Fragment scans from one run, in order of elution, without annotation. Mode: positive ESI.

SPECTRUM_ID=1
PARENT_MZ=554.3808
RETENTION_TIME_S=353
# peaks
133.0825   100
177.1099   86
89.0553   86
221.1370   37
155.0969   33
551.8970   32
199.1243   30
543.3822   25
551.6276   21
124.0772   19
146.0914   19
552.3984   17
543.8854   15
188.1016   14
417.2387   12
166.0872   12
243.1513   12
87.0386   12

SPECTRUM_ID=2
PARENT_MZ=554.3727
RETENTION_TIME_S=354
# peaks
554.3723   100
133.0831   2
89.0548   2
177.1110   2
543.3810   1
552.3948   1
551.8923   1
543.8826   1
199.1248   1
221.1380   1
155.0967   1
166.0892   1
551.6324   1
144.0743   1
210.1154   1
232.1294   1

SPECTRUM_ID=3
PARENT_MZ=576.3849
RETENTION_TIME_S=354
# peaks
576.3849   100
89.0545   2
573.9075   2
574.4129   2
133.0829   1
177.1106   1
166.0878   1
565.8986   1
565.3964   1
439.2561   1
144.0754   1
210.1174   1
188.1026   1
341.3419   1
543.3811   1
276.1579   1
569.3203   1
254.1430   1

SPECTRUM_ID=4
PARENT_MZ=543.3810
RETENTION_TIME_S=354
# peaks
89.0553   100
188.1014   99
133.0823   69
177.1099   68
166.0886   60
144.0749   60
210.1154   54
232.1301   39
417.2396   27
254.1436   25
543.3823   23
377.2141   22
336.2600   19
85.0964   17
525.2877   15
333.1891   13
421.2409   11
540.3442   10

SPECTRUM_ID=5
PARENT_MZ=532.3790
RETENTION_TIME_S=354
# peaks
133.0826   100
89.0544   90
177.1109   83
221.1369   35
155.0970   34
199.1242   26
124.0772   24
395.2292   16
102.0631   15
521.3692   15
166.0882   13
85.0954   13
521.8705   13
529.8780   13
87.0396   12
144.0751   10
146.0926   10
188.1040   9

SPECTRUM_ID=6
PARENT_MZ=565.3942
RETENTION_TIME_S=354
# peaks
133.0835   100
89.0553   95
177.1110   70
232.1291   63
166.0890   60
562.3498   54
221.1359   53
562.8548   47
144.0741   43
210.1149   40
188.1030   36
565.4022   35
563.3583   33
358.2753   30
439.2606   28
254.1442   24
532.8589   21
85.0941   20

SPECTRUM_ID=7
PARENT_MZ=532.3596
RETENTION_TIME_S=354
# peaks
532.3591   100
133.0830   3
89.0550   2
177.1096   2
521.3656   1
155.0974   1
221.1375   1
199.1250   1
188.1023   1
529.8837   1
530.3834   1
210.1156   1
395.2273   1
521.8667   1

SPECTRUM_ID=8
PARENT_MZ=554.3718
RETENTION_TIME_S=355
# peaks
554.3720   100
551.6343   2
133.0831   2
543.3823   2
552.3906   2
177.1115   1
89.0556   1
188.1014   1
543.8883   1
232.1282   1
166.0895   1
144.0748   1
417.2437   1
552.6372   1
210.1130   1
395.2260   1
254.1417   1
521.8700   1

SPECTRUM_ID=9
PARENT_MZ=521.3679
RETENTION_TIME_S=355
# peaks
89.0551   100
166.0883   83
188.1015   79
133.0832   66
210.1154   60
177.1116   59
144.0748   44
232.1278   39
395.2288   31
221.1384   29
254.1425   17
85.0954   17
377.2149   17
358.2725   15
336.2561   13
333.1899   13
97.0965   13
521.3678   13

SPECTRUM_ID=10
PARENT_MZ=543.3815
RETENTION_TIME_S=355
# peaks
133.0819   100
89.0549   89
540.3416   52
540.8457   52
166.0890   42
188.1028   36
177.1108   33
210.1149   25
221.1372   23
539.8366   23
276.1543   22
417.2411   19
85.0966   17
144.0743   16
527.3054   16
541.3423   16
232.1259   16
377.2113   16

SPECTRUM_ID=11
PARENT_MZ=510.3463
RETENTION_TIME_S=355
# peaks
510.3458   100
89.0545   3
133.0829   3
177.1111   3
499.3557   1
199.1235   1
155.0967   1
221.1374   1
373.2133   1
166.0870   1
124.0768   1
499.8581   1
210.1159   1

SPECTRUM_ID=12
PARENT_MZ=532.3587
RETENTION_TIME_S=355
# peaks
532.3589   100
89.0550   2
177.1114   2
133.0804   1
166.0883   1
521.8697   1
530.3818   1
499.3549   1
188.1019   1
254.1392   1
210.1138   1
525.2774   1
199.1234   1
232.1301   1
373.2180   1
521.3674   1
221.1364   1
529.8827   1

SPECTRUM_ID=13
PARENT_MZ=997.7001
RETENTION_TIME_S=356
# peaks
997.7012   100
993.7473   3
994.7501   1

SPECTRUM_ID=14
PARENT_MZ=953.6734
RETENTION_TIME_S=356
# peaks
953.6740   100
949.7213   2
950.7236   1

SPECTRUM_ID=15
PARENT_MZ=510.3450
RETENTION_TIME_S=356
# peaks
510.3460   100
133.0805   2
166.0867   1
254.1445   1
499.3606   1
210.1120   1
373.2114   1
481.2658   1
507.8595   1
188.1014   1

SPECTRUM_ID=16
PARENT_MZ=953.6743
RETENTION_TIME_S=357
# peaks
953.6733   100
949.7202   2
950.7241   1
889.6732   1
951.7272   1

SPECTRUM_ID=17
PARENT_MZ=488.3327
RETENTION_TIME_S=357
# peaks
488.3320   100
133.0809   5
89.0545   4
477.3452   1
351.2039   1
113.1334   1
243.1555   1
97.0944   1
407.2773   1
235.1241   1
479.9398   1
195.1239   1
405.3656   1
199.1322   1
329.1460   1
85.0975   1
165.0897   1
478.3293   1

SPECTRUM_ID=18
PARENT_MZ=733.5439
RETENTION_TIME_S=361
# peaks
733.5441   100

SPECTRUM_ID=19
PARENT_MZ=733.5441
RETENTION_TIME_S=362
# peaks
733.5446   100

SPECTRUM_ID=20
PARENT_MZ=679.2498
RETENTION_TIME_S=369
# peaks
365.1357   100
337.1042   52
366.1390   22
338.1085   13
677.4989   12
677.5712   7
367.1423   7

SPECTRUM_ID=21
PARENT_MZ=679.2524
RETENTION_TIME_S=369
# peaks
365.1367   100
337.1028   37
366.1389   17
338.1097   9
367.1421   6
677.4999   5
677.5657   5
261.1069   3

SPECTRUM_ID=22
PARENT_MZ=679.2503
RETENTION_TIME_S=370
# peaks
365.1362   100
337.1054   48
366.1357   32
338.1136   9
677.5703   7
367.1391   5
677.4976   4
409.2703   3
677.4489   3
117.0833   3

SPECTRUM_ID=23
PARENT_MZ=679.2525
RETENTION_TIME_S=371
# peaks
365.1357   100
337.1036   44
366.1389   21
338.1083   9
677.4935   4

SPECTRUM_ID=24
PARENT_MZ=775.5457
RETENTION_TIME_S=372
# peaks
186.1228   100
273.1870   74
302.2079   65
215.1449   59
117.0868   59
175.1306   48
101.0916   45
438.2851   42
447.2989   40
331.2254   37
737.4972   37
244.1674   36
563.3768   35
157.1230   32
337.1123   32
505.3265   32
389.2500   30
99.0772   27

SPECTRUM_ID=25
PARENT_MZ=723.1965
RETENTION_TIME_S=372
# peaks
117.0869   100
175.1307   81
233.1727   67
108.0818   43
115.0726   30
176.1346   27
87.0413   26
291.2172   25
157.1192   24
137.1039   20
166.1240   19
262.1961   17
721.5808   16
582.3687   14
282.2148   13
607.3898   13
470.3773   12
101.0899   11

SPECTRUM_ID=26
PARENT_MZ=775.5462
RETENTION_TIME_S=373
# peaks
186.1227   100
215.1447   73
244.1662   69
273.1882   57
447.2948   55
302.2088   38
505.3385   36
115.0715   34
175.1342   32
117.0878   31
243.1582   27
621.4370   27
389.2554   25
185.1104   24
157.1216   24
563.3815   23
233.1736   23
679.4583   21

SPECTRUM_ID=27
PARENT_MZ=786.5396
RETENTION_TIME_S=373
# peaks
786.5368   100
783.8679   22
783.5453   20
784.1988   15
784.5447   9
365.1411   6
186.1246   5
784.8732   4
117.0856   4
784.0590   3
782.5515   3
244.1646   2
783.0406   2
784.3079   2
447.2938   2
215.1425   2
621.4418   2
737.5024   2

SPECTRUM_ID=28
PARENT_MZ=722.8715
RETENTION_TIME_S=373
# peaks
175.1327   100
117.0879   84
115.0713   54
87.0390   52
137.1010   43
291.2170   41
166.1228   36
233.1726   30
108.0821   26
99.0770   22
101.0925   22
663.4544   22
116.0780   21
118.0927   19
224.1667   16
195.1469   13
719.4918   13
231.1622   13

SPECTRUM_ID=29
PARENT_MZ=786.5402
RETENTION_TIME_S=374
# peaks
786.5403   100
784.2036   13
783.8696   13
783.5374   12
784.5543   7
365.1372   5
784.8818   5
784.0609   5
186.1256   3
175.1306   3
215.1417   3
679.4586   2
215.1626   2
157.1030   2
604.5284   2
505.3363   2
782.5383   2
157.1224   1

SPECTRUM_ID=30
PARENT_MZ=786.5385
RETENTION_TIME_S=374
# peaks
786.5378   100
783.8718   17
783.5375   16
784.2066   12
784.5494   8
784.0504   5
784.8757   5
117.0890   4
621.4191   3
137.1031   3
101.0951   2
563.3749   2
389.2620   2
737.5005   2
215.1429   2
680.4640   1
273.1881   1
783.0433   1

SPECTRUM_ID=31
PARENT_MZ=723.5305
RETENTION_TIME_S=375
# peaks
175.1304   100
117.0882   96
233.1727   72
108.0813   68
137.1042   61
115.0697   50
166.1255   34
663.4315   30
157.1233   28
721.6095   26
99.0788   25
425.3096   20
685.4491   20
407.2985   18
608.3884   18
87.0390   17
720.5118   16
337.1107   16

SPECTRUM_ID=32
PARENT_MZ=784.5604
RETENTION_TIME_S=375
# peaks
184.0739   100
117.0877   93
365.1351   84
175.1349   82
137.1018   75
621.4208   72
233.1752   70
124.0800   68
175.1031   66
291.2182   66
782.5769   64
87.0393   63
236.1538   62
447.2925   61
738.5216   57
781.6006   57
337.1114   53
306.1978   51

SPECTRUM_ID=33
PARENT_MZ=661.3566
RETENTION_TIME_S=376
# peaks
661.3539   100
659.5048   57
117.0894   40
108.0812   36
115.0697   24
551.3303   16
658.5057   16
219.0635   15
301.1535   14
175.1263   14
425.3250   12
582.4585   12
412.2072   11
581.5441   11
166.1257   10
288.1784   10
345.2656   10
658.4583   10

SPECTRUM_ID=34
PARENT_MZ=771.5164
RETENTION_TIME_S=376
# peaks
769.6743   100
117.0876   98
771.5199   91
186.1228   78
175.1288   75
215.1439   68
244.1630   67
108.0835   58
563.3805   54
679.4469   47
157.0999   46
273.1872   45
99.0773   42
317.8939   41
101.0920   36
505.3381   36
206.1382   36
233.1759   36

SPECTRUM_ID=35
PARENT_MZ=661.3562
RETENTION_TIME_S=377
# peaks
661.3583   100
659.5021   51
117.0874   43
137.1042   25
607.3904   25
175.1309   22
551.3097   20
163.0687   14
115.0691   12
411.3738   12
582.4557   11
99.0694   11
621.4166   10
581.4489   10
196.1397   9
166.1230   9
129.0520   8
157.0990   8

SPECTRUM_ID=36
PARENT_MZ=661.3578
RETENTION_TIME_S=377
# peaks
661.3597   100
233.1758   21
581.4641   18
117.0870   17
166.1243   16
175.1322   15
137.1060   14
262.1935   14
439.2086   13
99.0760   11
658.3676   11
157.1182   9
291.1964   9
380.2732   8
608.3937   8
607.3743   7
659.5043   7
311.2912   7

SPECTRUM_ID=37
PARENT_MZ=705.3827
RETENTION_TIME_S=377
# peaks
365.1343   100
705.3826   88
366.1391   21
108.0781   9
699.4553   8
644.5452   7
585.4286   7
702.5591   7
163.0812   6
175.1485   6
89.0536   6
233.1412   6
703.5494   6
355.2636   5
166.1229   5
703.4926   5
471.1949   5
656.8867   5

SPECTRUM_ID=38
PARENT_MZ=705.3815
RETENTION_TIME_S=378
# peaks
365.1363   100
705.3834   76
366.1448   16
703.5631   7
393.2283   6
703.5135   6
355.0659   5
540.4767   5
585.4395   5
619.4451   5
625.4867   5
131.1054   4
617.6674   4
658.3890   4
221.1390   4
223.8699   4
423.3584   4
275.2406   4

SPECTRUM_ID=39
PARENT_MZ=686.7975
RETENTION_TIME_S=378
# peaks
686.8017   100
603.4442   72
604.4494   37
264.2704   15
684.6461   15
525.8697   12
667.6387   12
683.4860   11
117.0873   11
375.2177   10
390.2437   8
684.5325   8
313.9536   8
321.2376   7
282.2990   7
371.7195   7
273.1834   7
209.0878   7

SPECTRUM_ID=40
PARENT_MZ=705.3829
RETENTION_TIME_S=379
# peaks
365.1346   100
705.3858   88
366.1413   22
117.0925   7
272.1793   7
703.5502   6
143.1051   5
133.0823   5
166.1290   5
175.1339   5
703.5192   5
377.2520   4
626.4833   4
585.4209   4
152.0764   4
215.1461   4
293.2049   4
108.0804   4

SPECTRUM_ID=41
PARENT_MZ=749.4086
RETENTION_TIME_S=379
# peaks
749.4142   100
745.5135   80
745.8491   35
745.1762   14
746.5171   11
108.0808   11
746.1846   10
87.0382   8
195.1471   8
337.1033   8
669.5093   8
747.5588   8
365.1303   6
123.0868   6
111.1137   6
746.0661   6
505.3358   5
189.1729   5

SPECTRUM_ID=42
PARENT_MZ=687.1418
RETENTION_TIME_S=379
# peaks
687.1375   100
685.4368   61
603.4440   38
604.4484   28
233.1763   12
287.1978   11
117.0903   11
684.9636   10
684.6307   10
329.1637   9
99.0724   9
117.0763   9
605.4588   8
532.3199   8
108.0839   8
209.0827   8
331.2121   8
146.0939   8

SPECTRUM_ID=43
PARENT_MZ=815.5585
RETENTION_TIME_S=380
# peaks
815.5588   100
175.1323   15
117.0868   14
813.5728   11
355.0704   10
215.1437   10
812.6063   8
813.0940   8
813.6564   8
267.1771   7
634.5805   7
735.5338   7
197.1126   6
496.3252   6
505.3399   6
217.0997   6
291.2195   5
641.9362   5

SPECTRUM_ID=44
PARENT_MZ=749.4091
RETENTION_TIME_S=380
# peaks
749.4089   100
745.5154   56
745.8451   36
117.0881   12
115.0731   10
746.1733   10
747.5437   9
745.1772   9
233.1824   7
745.4265   7
746.5332   6
159.1341   6
446.2708   6
75.0428   5
317.8866   5
445.2813   5
663.4652   5
747.4872   5

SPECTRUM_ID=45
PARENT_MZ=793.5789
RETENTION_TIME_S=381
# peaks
175.1316   100
233.1742   94
117.0870   40
166.1270   30
101.0931   28
137.1035   28
320.7393   26
108.0833   25
115.0741   25
262.1910   24
146.1257   22
291.2162   22
157.1189   21
541.3979   20
234.1789   20
251.1906   19
791.5991   17
159.1439   16

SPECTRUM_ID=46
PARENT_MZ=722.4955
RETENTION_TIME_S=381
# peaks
663.4528   100
117.0882   50
664.4572   50
175.1319   47
607.3862   42
166.1251   31
685.4330   29
108.0843   28
233.1747   27
551.3361   27
495.2701   20
647.4800   16
608.4014   14
87.0418   11
224.1689   11
552.3197   9
291.2178   9
496.2702   9

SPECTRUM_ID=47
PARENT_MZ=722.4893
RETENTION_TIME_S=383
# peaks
663.4531   100
607.3928   55
664.4537   47
551.3292   26
495.2636   25
608.3972   22
117.0859   20
685.4344   18
552.3340   15
439.2047   14
665.4661   11
175.1304   11
686.4363   8
496.2719   8
233.1762   7
383.1397   5
440.2063   5
609.4025   4

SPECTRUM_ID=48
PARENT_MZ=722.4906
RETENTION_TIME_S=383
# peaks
663.4548   100
607.3913   52
664.4575   47
551.3264   30
495.2649   26
685.4360   16
439.2032   14
608.3989   13
665.4552   10
496.2683   9
552.3351   9
117.0873   9
175.1319   7
686.4297   5
440.2139   4
383.1349   4
157.1197   3
233.1737   3

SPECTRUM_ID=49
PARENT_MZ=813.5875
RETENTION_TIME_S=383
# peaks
813.5854   100
679.4591   65
525.3441   50
563.3805   40
735.5016   37
99.0765   33
621.4178   33
736.5439   30
811.6359   30
663.4602   30
355.0753   28
233.1738   27
175.1268   27
186.1205   27
273.1905   27
737.4901   27
149.0768   25
812.0704   25

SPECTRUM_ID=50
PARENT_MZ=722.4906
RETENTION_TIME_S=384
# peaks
663.4548   100
664.4566   47
607.3906   45
551.3287   31
495.2677   23
608.3949   19
685.4346   18
665.4604   13
552.3333   13
496.2690   8
439.2030   6
117.0868   5
175.1330   5
233.1734   5
686.4357   4
383.1478   4
609.3944   4
166.1258   3

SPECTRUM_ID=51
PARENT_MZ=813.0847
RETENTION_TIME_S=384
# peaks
813.0816   100
389.2562   48
273.1870   39
157.1220   32
186.1188   29
206.1407   27
447.2596   27
215.1445   25
115.0711   24
157.1030   24
355.0740   24
496.3232   24
215.1592   23
360.2482   22
265.1610   21
380.2506   20
795.5341   20
173.1145   20

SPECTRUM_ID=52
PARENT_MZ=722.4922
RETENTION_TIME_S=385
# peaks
663.4548   100
664.4560   48
607.3911   31
551.3283   18
608.3965   12
495.2660   12
665.4615   11
685.4339   11
552.3322   7
439.2035   5
117.0883   5
496.2688   5
175.1298   4
686.4456   3
609.3964   3

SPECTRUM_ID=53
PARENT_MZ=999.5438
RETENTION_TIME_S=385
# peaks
337.1041   100
338.1104   25
685.4337   20
686.4411   8
117.0897   6
115.0717   5
175.1280   5

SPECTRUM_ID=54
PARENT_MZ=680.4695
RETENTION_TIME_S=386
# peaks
365.1378   100
337.1043   63
366.1384   28
663.4577   14
608.3948   10
338.1056   9
664.4564   8
351.2245   8
551.3309   6
467.3020   6
607.3996   6
367.1378   6
495.2580   6
496.2766   5
552.3232   5
438.2883   4
439.2113   4
215.1411   4

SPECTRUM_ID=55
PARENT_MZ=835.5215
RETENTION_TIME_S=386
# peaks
173.0757   100
233.1757   27
244.1622   25
174.0793   22
273.1859   21
186.1262   17
235.1611   15
680.4596   15
283.2646   12
175.1307   11
363.9141   11
467.8163   11
679.4543   11
563.3754   10
157.1062   9
267.1709   9
503.3717   9
738.5281   9

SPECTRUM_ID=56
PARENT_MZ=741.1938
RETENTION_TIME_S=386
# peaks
299.0620   100
503.1087   68
429.0894   59
504.1061   42
300.0630   34
359.0252   33
281.0535   30
355.0749   30
430.0882   30
438.2875   27
167.0531   27
239.0966   26
409.2681   24
233.1730   23
496.3363   23
175.1314   22
415.0372   22
244.1634   21

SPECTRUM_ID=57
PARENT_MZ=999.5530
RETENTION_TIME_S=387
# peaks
337.1047   100
338.1081   15
685.4351   15
233.1772   6
175.1309   6
117.0881   5
339.1136   5
115.0706   5
157.1205   5
99.0752   5
291.2180   4
173.1149   4
166.1224   3
108.0899   3

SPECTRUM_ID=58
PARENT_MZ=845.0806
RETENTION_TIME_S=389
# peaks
845.0829   100
842.2515   46
841.5864   42
841.6668   34
841.9097   34
841.6985   32
117.0885   32
842.1045   26
842.3052   23
842.5687   21
843.5607   21
842.9183   20
244.1639   19
778.0490   18
621.3935   16
823.5165   16
309.2814   15
799.0291   14

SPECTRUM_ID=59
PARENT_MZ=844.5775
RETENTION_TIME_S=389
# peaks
844.5803   100
842.5845   47
841.9082   42
841.5844   27
842.0928   21
842.2393   19
842.9205   13
244.1683   13
175.1322   12
215.1505   11
842.6770   11
235.1623   10
157.1191   10
673.0333   10
163.0927   9
517.2314   8
563.4370   8
823.2332   7

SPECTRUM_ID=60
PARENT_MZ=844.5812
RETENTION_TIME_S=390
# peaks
844.5817   100
842.1025   14
842.6055   14
841.9183   11
841.5871   10
842.2329   7
117.0882   7
175.1299   6
843.0799   5
186.1161   5
233.1811   5
841.6807   5
564.3751   4
299.2169   4
840.6674   4
465.3326   4
161.0920   3
214.1391   3

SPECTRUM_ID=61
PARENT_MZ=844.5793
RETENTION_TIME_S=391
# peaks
844.5802   100
842.5978   13
841.5822   12
842.2586   8
841.9061   7
157.1016   4
835.0856   3
157.1175   3
842.9206   3
737.4955   3
117.0727   3
842.0778   3
679.4501   3
836.7632   2
505.3609   2
302.2065   2
101.0884   2
358.7688   2

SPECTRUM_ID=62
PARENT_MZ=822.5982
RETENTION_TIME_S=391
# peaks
233.1729   100
175.1320   65
117.0879   58
137.1044   52
157.1196   47
204.1474   41
115.0713   39
349.2585   27
262.2043   26
99.0783   25
291.2217   22
231.1543   20
108.0859   19
320.2344   17
244.1619   17
483.3625   16
195.1446   16
118.0920   15

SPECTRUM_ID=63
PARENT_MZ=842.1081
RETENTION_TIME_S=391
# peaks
842.1186   100
784.2169   73
839.6472   73
621.4188   66
175.1302   61
389.2703   58
563.3685   57
273.1851   55
337.1086   52
525.3574   51
117.0943   50
835.6088   50
149.0597   43
806.5436   41
290.0867   40
599.1130   40
349.2655   39
680.4638   39

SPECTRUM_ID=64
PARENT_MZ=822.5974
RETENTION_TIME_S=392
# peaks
117.0876   100
175.1318   98
291.2186   65
108.0820   56
137.1032   47
233.1736   42
115.0712   37
195.1466   36
99.0758   30
157.1196   29
166.1246   26
541.3894   18
204.1538   16
191.1306   15
116.0745   15
224.1696   14
101.0908   14
262.1982   14

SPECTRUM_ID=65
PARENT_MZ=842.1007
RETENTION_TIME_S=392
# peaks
842.1080   100
175.1332   64
233.1758   62
679.4651   42
166.1270   39
215.1446   38
621.4165   37
133.0833   35
505.3359   33
447.3081   32
117.0840   31
840.5811   31
157.1189   30
839.6624   29
115.0765   29
783.9657   29
728.5242   28
492.2521   27

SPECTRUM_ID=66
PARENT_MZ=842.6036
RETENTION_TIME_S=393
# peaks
842.6008   100
841.0922   32
839.6532   28
233.1709   25
389.2568   25
108.0813   21
621.4192   21
176.1294   20
115.0736   19
738.3972   19
264.1817   19
331.2110   19
795.5573   18
840.5859   16
563.3695   16
609.3982   15
166.1240   15
175.1232   15

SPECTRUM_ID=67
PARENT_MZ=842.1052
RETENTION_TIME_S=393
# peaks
842.1069   100
175.1307   74
737.5096   57
117.0856   45
783.8478   39
505.3400   36
839.6638   36
840.1198   35
101.0882   28
563.3701   28
621.4153   28
99.0743   27
302.2113   25
680.4535   24
795.5357   24
151.0820   21
337.0952   21
389.2475   21

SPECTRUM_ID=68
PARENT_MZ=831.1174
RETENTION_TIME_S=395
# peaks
244.1632   100
215.1460   71
186.1220   68
117.0880   56
829.5582   52
679.4606   50
175.1313   49
505.3330   46
273.1879   44
447.2885   44
101.0916   43
563.3758   41
99.0775   40
795.5471   36
389.2531   32
157.1032   30
737.4930   30
302.2043   29

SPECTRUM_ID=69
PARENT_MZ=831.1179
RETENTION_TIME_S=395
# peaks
679.4628   100
273.1874   97
117.0869   81
186.1243   78
244.1680   72
505.3335   66
447.2967   63
737.5006   59
331.2237   53
233.1756   50
215.1448   49
175.1320   45
563.3788   44
448.2949   40
157.1195   36
829.5568   35
389.2473   34
621.4169   33

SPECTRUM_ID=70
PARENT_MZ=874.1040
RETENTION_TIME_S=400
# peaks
874.1066   100
872.5957   42
101.0909   18
217.1033   16
871.6678   11
872.1094   9
298.8803   8
610.3987   7
818.5926   7
870.6098   7
325.2025   7
396.2323   7
91.0505   7
823.6896   7
845.0797   7
513.1224   6
771.7846   6
779.4855   6

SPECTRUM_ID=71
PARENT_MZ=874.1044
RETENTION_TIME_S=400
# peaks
874.1080   100
872.5878   31
871.6187   14
117.0880   11
157.1201   9
437.2946   9
331.2051   7
239.2329   7
365.1361   7
829.2884   7
870.7493   7
495.3340   7
706.4929   7
843.3020   7
870.6161   7
97.0652   6
633.3248   6
709.1343   6

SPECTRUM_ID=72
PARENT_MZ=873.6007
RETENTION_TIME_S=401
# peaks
873.5971   100
871.1347   13
871.6192   7
215.1441   6
175.1345   5
854.5537   5
788.0271   5
124.0941   5
563.3714   5
871.9791   5
476.3247   4
302.7134   4
681.4831   4
365.1343   4
863.9207   4
738.5048   3
853.5562   3
389.2796   3

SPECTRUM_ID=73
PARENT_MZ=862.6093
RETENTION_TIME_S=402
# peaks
117.0875   100
244.1646   89
175.1335   71
233.1743   69
859.0809   64
215.1435   58
157.1209   53
679.4588   47
206.1442   47
302.2092   45
447.2915   41
115.0726   41
795.5431   38
737.5138   38
186.1246   36
273.1874   34
505.3359   33
858.5799   32

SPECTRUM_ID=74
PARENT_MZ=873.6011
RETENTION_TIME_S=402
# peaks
873.6031   100
186.1238   11
273.1856   6
871.1158   6
244.1649   5
505.3346   4
738.5172   4
679.4612   3
870.6237   3
871.7066   3
311.1460   3
360.2392   3
398.7699   3
447.2868   3
283.2616   3
804.0870   3
871.6506   3
157.1219   3

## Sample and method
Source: Homo sapiens
Mass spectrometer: maXis
Material: skin
Clinical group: healthy
Study: DrugMetabolism
MassIVE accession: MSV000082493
